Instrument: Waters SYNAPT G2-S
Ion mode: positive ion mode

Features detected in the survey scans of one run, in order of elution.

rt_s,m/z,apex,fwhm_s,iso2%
63,240.085,1.2e3,15,-
63,311.074,1.2e3,15,-
63,158.093,1.1e3,24,-
63,172.097,1.1e3,37,-
63,168.030,9.4e2,15,-
63,186.992,8.9e2,25,-
63,111.009,8.2e2,20,-
63,385.127,8.0e2,20,-
63,168.981,7.5e2,15,-
63,124.992,7.0e2,20,-
66,217.119,2.4e3,15,-
66,199.108,2.1e3,20,-
66,181.097,2.0e3,25,-
66,248.149,1.9e3,23,-
66,157.098,1.8e3,15,-
66,171.113,1.8e3,15,-
66,158.082,1.4e3,20,-
66,240.051,1.4e3,23,-
66,279.093,1.2e3,43,-
66,254.078,7.9e2,20,-
66,195.111,4.0e2,25,-
71,325.053,2.4e3,33,-
71,268.970,2.0e3,23,-
71,199.021,1.7e3,41,-
71,184.097,1.5e3,20,-
71,169.097,1.2e3,36,-
71,230.139,1.2e3,28,-
71,211.108,1.2e3,25,-
71,281.074,1.1e3,16,-
71,220.119,1.0e3,28,-
71,119.090,6.2e2,28,-
71,375.189,5.0e2,28,-
71,177.959,3.2e2,36,-
74,442.106,1.8e3,16,-
74,269.111,1.7e3,20,-
74,267.079,1.0e3,23,-
74,269.160,9.5e2,23,-
74,171.063,9.4e2,31,-
74,185.068,8.4e2,23,-
74,309.002,7.8e2,25,-
